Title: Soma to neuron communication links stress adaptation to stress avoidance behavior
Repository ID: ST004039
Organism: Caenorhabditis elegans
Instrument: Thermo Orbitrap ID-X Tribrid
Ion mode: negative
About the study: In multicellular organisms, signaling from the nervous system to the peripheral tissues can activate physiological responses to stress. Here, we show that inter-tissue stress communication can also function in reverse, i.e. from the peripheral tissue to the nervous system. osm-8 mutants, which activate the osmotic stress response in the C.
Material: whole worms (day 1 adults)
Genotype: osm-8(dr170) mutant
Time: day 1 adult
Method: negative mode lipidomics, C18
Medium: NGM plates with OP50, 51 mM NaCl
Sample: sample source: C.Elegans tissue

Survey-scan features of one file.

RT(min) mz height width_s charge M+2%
4.42 390.312 6.9e4 49 - -
4.42 311.113 5.9e4 38 - -
4.42 513.343 5.2e4 23 - -
4.45 542.291 8.2e4 12 - -
4.45 844.534 5.3e4 29 - -
4.45 557.369 5.0e4 12 - -
4.45 563.271 4.0e4 9 - -
4.48 894.549 8.9e4 12 1 -
4.48 479.410 8.5e4 69 - -
4.48 784.476 6.9e4 12 - -
4.48 501.234 5.7e4 50 - -
4.48 942.569 5.0e4 38 - -
4.48 483.332 5.0e4 20 - -
4.48 420.232 4.0e4 32 - -
4.50 387.251 2.3e5 6 - -
4.50 546.317 1.9e5 6 - -
4.50 493.247 1.0e5 8 - -
4.50 644.393 6.0e4 11 - -
4.53 786.491 6.3e4 27 - -
4.53 924.560 4.4e4 9 - -
4.53 295.119 4.1e4 21 - -
4.53 367.176 4.0e4 8 - -
4.55 293.070 1.4e5 6 - -
4.55 465.198 1.2e5 8 - -
4.55 694.429 9.9e4 6 - -
4.55 860.565 9.7e4 17 1 -
4.55 551.307 6.4e4 32 - -
4.55 914.575 5.4e4 27 - -
4.55 529.302 4.5e4 29 - -
4.55 430.216 4.0e4 15 - -
4.55 297.097 3.9e4 24 - -
4.55 292.192 3.8e4 9 - -
4.58 548.333 2.2e5 6 - -
4.58 643.156 7.4e4 24 - -
4.58 499.364 6.4e4 14 - -
4.58 798.492 5.6e4 30 - -
4.58 523.473 5.4e4 23 - -
4.58 918.549 5.2e4 14 - -
4.58 327.290 5.1e4 8 - -
4.58 433.171 4.9e4 17 - -
4.58 842.518 4.4e4 9 - -
4.58 310.202 4.4e4 29 - -
4.58 462.242 4.2e4 21 - -
4.60 547.276 8.2e4 26 - -
4.60 315.218 4.7e4 17 - -
4.60 387.275 4.6e4 15 - -
4.60 436.182 4.6e4 24 - -
4.60 416.022 4.1e4 21 - -
4.60 429.285 4.1e4 23 - -
4.63 876.560 1.2e5 11 1 -
4.63 297.047 1.1e5 9 - -
4.63 607.473 8.8e4 6 - -
4.63 928.555 8.8e4 15 - -
4.63 912.559 8.1e4 49 1 -
4.63 347.207 5.4e4 69 - -
4.63 525.219 4.8e4 12 - -
4.63 267.160 4.1e4 11 - -
4.63 575.093 3.9e4 12 - -
4.63 299.026 3.8e4 8 - -
4.65 314.078 6.4e4 8 - -
4.68 577.233 1.8e5 11 1 -
4.68 299.006 5.9e4 15 - -
4.68 315.075 5.1e4 6 - -
4.68 531.244 4.5e4 41 - -
4.68 288.117 3.9e4 11 - -
4.68 644.156 3.9e4 15 - -
4.70 515.126 2.2e5 8 1 17
4.70 910.544 1.0e5 8 1 -
4.70 305.023 4.1e4 40 - -
4.73 471.332 8.7e4 9 - -
4.73 434.211 4.7e4 27 - -
4.73 895.552 4.4e4 6 - -
4.73 559.312 3.9e4 9 - -
4.73 549.255 3.8e4 33 - -
4.75 303.233 2.3e5 17 1 -
4.78 496.174 2.2e5 12 - -
4.78 435.151 1.5e5 15 - -
4.78 742.444 1.1e5 6 - -
4.78 497.169 9.7e4 9 - -
4.78 524.277 8.6e4 8 - -
4.78 509.260 4.7e4 21 - -
4.78 367.249 4.0e4 11 - -
4.81 858.549 1.5e5 27 1 -
4.81 503.214 1.0e5 6 - -
4.83 343.140 1.9e5 14 - -
4.83 433.244 1.8e5 18 - -
4.83 347.134 1.3e5 35 - -
4.83 457.244 1.3e5 17 - -
4.83 429.249 1.1e5 12 - -
4.83 501.270 1.1e5 15 - -
4.83 469.229 9.2e4 12 - -
4.83 335.171 9.2e4 29 - -
4.83 521.260 8.5e4 21 - -
4.83 487.291 8.5e4 20 - -
4.83 870.549 6.7e4 41 - -
4.86 415.233 2.7e5 11 - -
4.86 461.239 2.6e5 17 - -
4.86 379.197 2.5e5 11 - -
4.86 391.197 2.3e5 20 - -
4.86 255.247 2.2e5 8 - -
4.86 435.314 2.1e5 8 - -
4.86 405.176 2.1e5 18 - -
4.86 361.150 2.0e5 9 - -
4.86 432.193 2.0e5 11 - -
4.86 415.197 2.0e5 14 1 -
4.86 424.387 1.9e5 26 - -
4.86 413.221 1.9e5 6 - -
4.86 491.250 1.9e5 11 - -
4.86 445.208 1.8e5 9 - -
4.86 421.208 1.7e5 14 - -
4.86 321.155 1.6e5 40 - -
4.86 465.234 1.6e5 11 - -
4.86 535.276 1.6e5 12 - -
4.86 890.575 1.5e5 14 - -
4.86 505.265 1.4e5 12 - -
4.86 812.507 1.4e5 9 - -
4.86 261.098 1.3e5 15 - -
4.86 475.218 1.3e5 34 - -
4.86 581.191 1.2e5 11 - -
4.86 515.249 1.2e5 12 - -
4.86 289.093 1.2e5 14 - -
4.86 595.494 1.0e5 11 - -
4.86 385.150 1.0e5 32 - -
4.86 493.426 9.7e4 24 - -
4.86 447.187 9.1e4 12 - -
4.86 415.270 8.5e4 9 - -
4.86 481.229 8.1e4 47 - -
4.86 457.317 8.0e4 17 - -
4.86 257.066 8.0e4 15 - -
4.86 513.380 7.9e4 12 - -
4.86 273.171 7.7e4 17 - -
4.86 353.196 7.3e4 15 - -
4.86 258.106 7.0e4 18 - -
4.86 425.290 6.9e4 20 - -
4.86 545.297 6.8e4 11 - -
4.86 408.151 6.8e4 29 - -
4.86 441.286 6.4e4 40 - -
4.86 507.281 6.2e4 14 - -
4.88 453.395 2.5e5 29 1 -
4.88 385.186 2.4e5 8 - -
4.88 275.114 2.3e5 23 - -
4.88 484.213 2.3e5 8 - -
4.88 387.202 2.2e5 177 1 -
4.88 373.150 2.2e5 8 - -
4.88 303.108 2.2e5 8 - -
4.88 431.193 2.1e5 12 - -
4.88 473.283 2.0e5 8 - -
4.88 318.164 1.9e5 6 - -
4.88 285.171 1.9e5 24 - -
4.88 401.181 1.9e5 17 - -
4.88 489.270 1.8e5 11 - -
4.88 387.166 1.8e5 64 - -
4.88 355.158 1.8e5 6 - -
4.88 329.124 1.7e5 12 - -
4.88 463.218 1.7e5 11 - -
4.88 355.176 1.6e5 11 - -
4.88 351.220 1.6e5 8 - -
4.88 389.218 1.6e5 12 - -
4.88 533.260 1.5e5 12 - -
4.88 325.165 1.5e5 24 - -
4.88 497.421 1.5e5 9 - -
4.88 257.176 1.4e5 8 - -
4.88 397.186 1.3e5 15 - -
4.88 527.358 1.3e5 11 - -
4.88 391.233 1.3e5 12 - -
4.88 503.249 1.3e5 27 - -
4.88 329.233 1.3e5 17 - -
4.88 453.234 1.2e5 8 - -
4.88 399.166 1.2e5 9 - -
4.88 359.134 1.2e5 18 - -
4.88 577.323 1.1e5 14 - -
4.88 261.134 1.1e5 17 - -
4.88 627.413 1.1e5 8 - -
4.88 856.533 1.1e5 14 - -
4.88 339.145 1.0e5 30 - -
4.88 343.249 1.0e5 14 - -
4.88 579.302 1.0e5 14 - -
4.88 341.123 1.0e5 11 - -
4.88 515.286 1.0e5 15 - -
4.88 355.140 9.9e4 11 - -
4.88 547.312 9.8e4 12 - -
4.88 288.998 9.7e4 17 - -
4.88 315.108 9.7e4 37 - -
4.88 413.254 9.4e4 15 - -
4.88 605.318 9.3e4 14 - -
4.88 435.260 9.1e4 12 - -
4.88 448.227 8.8e4 14 - -
4.88 301.093 8.7e4 17 - -
4.88 372.174 8.7e4 9 - -
4.88 874.579 8.6e4 26 - -
4.88 437.239 8.6e4 14 - -
4.88 331.212 8.5e4 12 - -
4.88 357.264 8.3e4 15 - -
4.88 808.476 7.8e4 8 - -
4.88 371.243 7.4e4 18 - -
4.88 431.265 6.9e4 43 - -
4.91 259.082 2.6e5 12 - -
4.91 313.166 2.2e5 30 - -
4.91 305.160 2.0e5 26 - -
4.91 537.489 1.8e5 6 - -
